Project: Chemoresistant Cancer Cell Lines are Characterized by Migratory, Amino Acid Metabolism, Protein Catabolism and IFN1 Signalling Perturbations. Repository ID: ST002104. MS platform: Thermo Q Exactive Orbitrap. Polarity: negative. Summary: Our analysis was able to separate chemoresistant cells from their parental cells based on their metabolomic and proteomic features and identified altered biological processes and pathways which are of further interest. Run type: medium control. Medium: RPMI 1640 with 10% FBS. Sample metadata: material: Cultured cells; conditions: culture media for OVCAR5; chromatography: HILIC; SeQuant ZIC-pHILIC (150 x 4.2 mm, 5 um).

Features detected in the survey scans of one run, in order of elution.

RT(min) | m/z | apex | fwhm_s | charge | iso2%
12.81 | 180.0500 | 3.2e5 | 15 | - | -
12.81 | 291.0914 | 2.6e5 | 14 | - | -
12.81 | 169.0981 | 2.3e5 | 20 | - | -
12.83 | 487.3050 | 5.4e5 | 20 | 1 | -
12.83 | 243.9862 | 3.5e5 | 15 | - | -
12.83 | 199.1338 | 2.9e5 | 12 | - | -
12.83 | 713.4728 | 2.4e5 | 16 | - | -
12.83 | 265.0729 | 2.0e5 | 7 | - | -
12.84 | 321.6962 | 7.0e5 | 91 | - | -
12.84 | 361.1399 | 6.8e5 | 13 | - | -
12.84 | 205.8520 | 4.2e5 | 85 | - | -
12.84 | 205.8118 | 3.6e5 | 9 | - | -
12.84 | 586.1758 | 3.1e5 | 11 | - | -
12.84 | 372.2211 | 3.1e5 | 29 | - | -
12.84 | 606.1254 | 2.7e5 | 9 | - | -
12.84 | 292.1038 | 2.5e5 | 14 | - | -
12.84 | 626.1151 | 2.3e5 | 11 | - | -
12.84 | 238.1081 | 2.0e5 | 23 | - | -
12.86 | 290.0879 | 1.6e6 | 14 | - | -
12.86 | 423.0613 | 1.4e6 | 13 | 1 | 50
12.86 | 175.0609 | 7.7e5 | 25 | - | -
12.86 | 311.1148 | 5.8e5 | 10 | - | -
12.86 | 293.1756 | 4.9e5 | 92 | - | -
12.86 | 594.2091 | 3.3e5 | 13 | - | -
12.86 | 399.0947 | 3.0e5 | 14 | - | -
12.86 | 222.8036 | 2.1e5 | 13 | - | -
12.87 | 277.9647 | 1.9e6 | 15 | - | -
12.87 | 190.0936 | 1.2e6 | 15 | - | -
12.87 | 391.1539 | 1.1e6 | 17 | 1 | -
12.87 | 332.1348 | 6.9e5 | 9 | - | -
12.87 | 604.1274 | 3.6e5 | 12 | - | -
12.87 | 163.0397 | 3.4e5 | 14 | - | -
12.87 | 171.0660 | 3.1e5 | 25 | - | -
12.87 | 149.0452 | 2.8e5 | 14 | - | -
12.89 | 297.7671 | 9.6e5 | 26 | - | -
12.89 | 632.4020 | 4.8e5 | 13 | - | -
12.89 | 404.6647 | 2.8e5 | 14 | - | -
12.89 | 494.5920 | 2.6e5 | 11 | - | -
12.89 | 255.0345 | 2.1e5 | 11 | - | -
12.90 | 279.9624 | 1.4e6 | 14 | - | -
12.90 | 326.0909 | 4.2e5 | 13 | - | -
12.90 | 208.8336 | 3.0e5 | 37 | - | -
12.90 | 287.7971 | 2.7e5 | 41 | - | -
12.90 | 248.9594 | 2.6e5 | 9 | - | -
12.90 | 295.0424 | 2.4e5 | 23 | - | -
12.90 | 354.0312 | 2.0e5 | 11 | - | -
12.92 | 202.0483 | 1.6e6 | 22 | - | -
12.92 | 176.0713 | 4.8e5 | 97 | - | -
12.92 | 281.9598 | 3.5e5 | 10 | - | -
12.92 | 259.9900 | 3.5e5 | 19 | - | -
12.92 | 489.3032 | 2.2e5 | 16 | - | -
12.93 | 293.7700 | 4.9e5 | 86 | - | -
12.93 | 405.1039 | 4.8e5 | 18 | - | -
12.93 | 585.2031 | 4.7e5 | 26 | - | -
12.93 | 152.0644 | 3.7e5 | 13 | - | -
12.93 | 98.9666 | 2.0e5 | 13 | - | -
12.95 | 205.8682 | 3.6e5 | 18 | - | -
12.95 | 226.7996 | 2.6e5 | 27 | - | -
12.95 | 741.4992 | 2.4e5 | 19 | - | -
12.95 | 205.8056 | 2.1e5 | 7 | - | -
12.96 | 515.3279 | 5.5e5 | 38 | - | -
12.96 | 299.7642 | 2.3e5 | 32 | - | -
12.96 | 589.1987 | 2.2e5 | 31 | - | -
12.98 | 386.6992 | 6.1e5 | 25 | - | -
12.98 | 384.7007 | 4.9e5 | 27 | - | -
12.98 | 200.0673 | 2.6e5 | 17 | - | -
12.99 | 295.7686 | 1.3e6 | 55 | - | -
12.99 | 323.6936 | 7.1e5 | 48 | - | -
12.99 | 315.7332 | 5.8e5 | 20 | - | -
12.99 | 587.2012 | 5.0e5 | 31 | - | -
12.99 | 313.7347 | 4.8e5 | 25 | - | -
12.99 | 388.6973 | 2.5e5 | 17 | - | -
13.01 | 303.7302 | 5.6e5 | 85 | - | -
13.01 | 317.7307 | 2.5e5 | 15 | - | -
13.01 | 261.9368 | 2.4e5 | 18 | - | -
13.02 | 89.0242 | 1.8e6 | 13 | - | -
13.02 | 165.0403 | 5.4e5 | 17 | - | -
13.02 | 226.1639 | 4.9e5 | 44 | - | -
13.02 | 242.0406 | 3.3e5 | 30 | - | -
13.02 | 294.7305 | 2.2e5 | 15 | - | -
13.02 | 159.0660 | 2.0e5 | 25 | - | -
13.04 | 173.0929 | 9.7e5 | 22 | - | -
13.05 | 232.7875 | 2.3e5 | 27 | - | -
13.07 | 204.8379 | 6.0e5 | 75 | - | -
13.07 | 132.0300 | 5.4e5 | 11 | - | -
13.07 | 281.9805 | 2.2e5 | 22 | - | -
13.08 | 205.8648 | 2.5e5 | 4 | - | -
13.10 | 319.6985 | 3.5e5 | 27 | - | -
13.11 | 196.8318 | 5.2e5 | 20 | - | -
13.11 | 301.7323 | 3.3e5 | 69 | - | -
13.11 | 145.0553 | 2.5e5 | 9 | - | -
13.11 | 121.0405 | 2.0e5 | 24 | - | -
13.13 | 300.7582 | 8.3e5 | 144 | - | -
13.13 | 172.9576 | 3.0e5 | 21 | - | -
13.13 | 307.7258 | 2.1e5 | 63 | - | -
13.14 | 118.9333 | 2.5e5 | 32 | - | -
13.17 | 283.8009 | 5.6e5 | 12 | - | -
13.19 | 394.6604 | 2.6e5 | 49 | - | -
13.21 | 307.1142 | 1.5e6 | 30 | - | -
13.21 | 218.7928 | 1.2e6 | 75 | - | -
